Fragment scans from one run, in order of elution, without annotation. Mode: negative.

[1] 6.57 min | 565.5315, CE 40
strong (>30%): 57.8205 95.8481 103.0759 301.7967 380.0567

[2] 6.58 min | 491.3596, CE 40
strong (>30%): 101.0064 287.2475 301.7920 338.9431

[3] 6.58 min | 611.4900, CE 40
strong (>30%): 55.9292 79.9806 254.2878 301.7933 323.9845

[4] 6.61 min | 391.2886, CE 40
strong (>30%): 59.0125
medium (5-30%): 301.7914

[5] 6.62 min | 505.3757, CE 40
strong (>30%): 59.0125
medium (5-30%): 301.8015 445.3517

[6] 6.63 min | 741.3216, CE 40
strong (>30%): 61.9871
medium (5-30%): 301.8042

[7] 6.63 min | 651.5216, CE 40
strong (>30%): 59.0125
weak (<5%): 301.7782

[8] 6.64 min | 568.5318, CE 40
strong (>30%): 55.5863 58.6563 77.6391 87.9786 301.7751

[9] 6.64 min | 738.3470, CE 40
strong (>30%): 59.0125
medium (5-30%): 78.9577 291.2330 301.7850 305.2482

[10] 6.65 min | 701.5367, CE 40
strong (>30%): 59.0126
medium (5-30%): 61.9872 78.9580 253.2188 254.2224 281.2497 282.2536 301.7867 701.5262

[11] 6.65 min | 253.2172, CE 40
strong (>30%): 253.2172
weak (<5%): 215.1998

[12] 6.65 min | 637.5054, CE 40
strong (>30%): 301.7755 305.6926 389.0654 517.1813

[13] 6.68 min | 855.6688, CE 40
strong (>30%): 78.9579 795.6391
medium (5-30%): 168.0417 305.2486 306.2513 781.5966
weak (<5%): 301.8048

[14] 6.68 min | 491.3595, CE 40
strong (>30%): 83.5721 117.5883 126.6634 127.4457 151.5806 169.1814 191.1591 253.5264 301.7761

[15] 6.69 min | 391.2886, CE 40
strong (>30%): 59.0125
medium (5-30%): 301.8025

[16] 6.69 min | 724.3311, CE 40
strong (>30%): 75.9854 116.0291 181.9557 190.2341 204.0388 215.8668 245.1588 301.7807

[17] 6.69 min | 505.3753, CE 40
strong (>30%): 59.0125
medium (5-30%): 301.8026 445.3537

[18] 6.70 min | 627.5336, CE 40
strong (>30%): 61.9870
medium (5-30%): 59.0128 301.7980
weak (<5%): 166.8201

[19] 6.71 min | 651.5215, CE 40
strong (>30%): 59.0125
medium (5-30%): 301.7734 301.8130

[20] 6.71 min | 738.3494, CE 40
strong (>30%): 59.0125 301.7740
medium (5-30%): 91.0424 118.0725 202.8812 301.8173 413.0160
weak (<5%): 210.9012

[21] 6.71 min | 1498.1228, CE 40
strong (>30%): 281.2486 283.2641 333.2802 744.5551 752.5623
medium (5-30%): 196.0374 281.2835 301.7951 305.2489 436.2846
weak (<5%): 464.3179

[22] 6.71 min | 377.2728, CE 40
strong (>30%): 50.3553 55.6016 62.6302 94.3103 104.9039 173.5934 176.0724 206.6113 301.7880

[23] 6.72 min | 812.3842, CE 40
strong (>30%): 281.2486 283.2639
medium (5-30%): 109.9764 193.0361 235.9208 301.7782 361.7697 744.5524

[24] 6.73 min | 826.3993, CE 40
strong (>30%): 59.0126 281.2484 744.5541
medium (5-30%): 78.9580 215.9680 218.9866 283.2643 301.7997 365.3822 530.7107

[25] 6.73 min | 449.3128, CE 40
strong (>30%): 73.6967 83.1334 115.9963 154.3185 156.8976 301.7802 370.5839

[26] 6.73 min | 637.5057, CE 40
strong (>30%): 301.7893
medium (5-30%): 147.8872 163.1949 242.2446 505.3214

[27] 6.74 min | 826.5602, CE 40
strong (>30%): 59.0126 281.2488 744.5569
medium (5-30%): 78.9579 283.2654 301.8037 409.3680 574.9512 582.3638

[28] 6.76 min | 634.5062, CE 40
strong (>30%): 104.9259 174.1665 301.8030 456.1346 472.0662

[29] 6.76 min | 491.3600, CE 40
strong (>30%): 50.3504 86.4934 87.1159 95.5781 168.7549 301.8005 488.2499

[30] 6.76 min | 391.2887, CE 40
strong (>30%): 59.0126
medium (5-30%): 301.7972

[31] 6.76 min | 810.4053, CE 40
strong (>30%): 59.0125
medium (5-30%): 301.7767 367.9216 521.5657
weak (<5%): 178.1927 355.9389

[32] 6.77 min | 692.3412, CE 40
strong (>30%): 367.3581 692.3417
medium (5-30%): 301.7967

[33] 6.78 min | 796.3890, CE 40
strong (>30%): 73.0364 78.9580 253.2167 273.9471 281.2468 301.7825 303.2342 304.2375 335.2960 386.2490 520.9288

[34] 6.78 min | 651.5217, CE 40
strong (>30%): 59.0125
medium (5-30%): 301.7748
weak (<5%): 423.3674 542.6308

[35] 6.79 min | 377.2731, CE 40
strong (>30%): 301.7810
medium (5-30%): 50.8333 179.9721 332.8687

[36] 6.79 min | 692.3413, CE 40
strong (>30%): 367.3578 368.3622 369.3653
medium (5-30%): 119.1458 120.9902 197.9142 215.0883 301.7824

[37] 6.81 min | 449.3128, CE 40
strong (>30%): 53.3171 62.5661 107.2296 182.4520 192.6050 239.3940 301.7659 301.8041 386.8513
medium (5-30%): 67.1089 67.1153 79.3182 101.6542 143.2412

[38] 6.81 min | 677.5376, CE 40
strong (>30%): 59.0125
medium (5-30%): 61.9874 99.1313 301.7831 440.2960

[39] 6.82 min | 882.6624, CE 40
strong (>30%): 78.9578 331.2632 359.2955 808.6178
medium (5-30%): 248.2343 301.7787 379.3841 525.2675 789.7072

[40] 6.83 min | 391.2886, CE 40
strong (>30%): 59.0125
medium (5-30%): 301.7907

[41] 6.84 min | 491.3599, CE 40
strong (>30%): 301.7930
medium (5-30%): 50.5198 50.5274 74.1769 119.6317 203.8121 228.1723

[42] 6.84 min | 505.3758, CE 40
strong (>30%): 59.0126
medium (5-30%): 445.3552
weak (<5%): 301.7815

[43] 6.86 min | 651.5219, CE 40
strong (>30%): 59.0126 301.7784
medium (5-30%): 105.9363 319.1960

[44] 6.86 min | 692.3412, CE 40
strong (>30%): 367.3580 692.3406
medium (5-30%): 301.7927

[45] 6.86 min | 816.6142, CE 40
strong (>30%): 281.2486 756.5922
medium (5-30%): 78.9578

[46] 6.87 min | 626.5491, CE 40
strong (>30%): 61.9871
weak (<5%): 59.0126

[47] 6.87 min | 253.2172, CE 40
strong (>30%): 253.2172
weak (<5%): 231.7413

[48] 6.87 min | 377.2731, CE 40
strong (>30%): 301.7821 331.7897
medium (5-30%): 55.8911 113.8969

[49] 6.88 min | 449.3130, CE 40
strong (>30%): 170.8494 170.9911 181.0735 234.1033 301.7953

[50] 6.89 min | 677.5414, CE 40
strong (>30%): 59.0126 68.9944 112.9843
medium (5-30%): 198.2012 221.9489 301.7759 301.8175

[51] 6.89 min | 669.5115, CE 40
strong (>30%): 51.6539 52.9246 53.4717 55.1144 62.3748 71.1169 161.2612 301.8009

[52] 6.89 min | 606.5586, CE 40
strong (>30%): 90.9075 134.0890 137.8336 182.2067 186.1898 218.1515 301.7910 561.2607

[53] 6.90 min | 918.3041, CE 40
strong (>30%): 75.7047 87.2356 109.3123 170.5672 301.8017

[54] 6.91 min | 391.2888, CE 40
strong (>30%): 59.0126

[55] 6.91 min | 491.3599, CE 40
strong (>30%): 301.7694 301.8125
medium (5-30%): 59.8290 72.2331 81.8290 137.3135 254.3947

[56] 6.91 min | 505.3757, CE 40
strong (>30%): 59.0125
medium (5-30%): 445.3564

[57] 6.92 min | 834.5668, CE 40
strong (>30%): 59.0128 78.9584 281.2472 282.2530 301.7691 301.8110 305.2496 752.5623 760.6104
medium (5-30%): 283.2563 309.2805 310.2838 339.3361 798.9765

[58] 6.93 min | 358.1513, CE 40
strong (>30%): 59.0125 184.0421 301.7924
medium (5-30%): 60.9738 74.0337 179.8197 196.0523 298.1319 345.7125

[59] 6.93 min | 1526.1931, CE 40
strong (>30%): 305.2487 752.5605 753.5651
medium (5-30%): 196.0373 301.7807 305.2860 306.2525 464.3161
weak (<5%): 113.1431 206.2937 332.3642 366.7842 465.3165

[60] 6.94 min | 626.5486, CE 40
strong (>30%): 61.9871

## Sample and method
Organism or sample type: Homo sapiens; Rickettsia parkeri
Acquired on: Thermo Q Exactive HF hybrid Orbitrap
Time: 4 days
Treatment: Rickettsia parkeri infection
Strain: A549
Material: A549 cells
Study: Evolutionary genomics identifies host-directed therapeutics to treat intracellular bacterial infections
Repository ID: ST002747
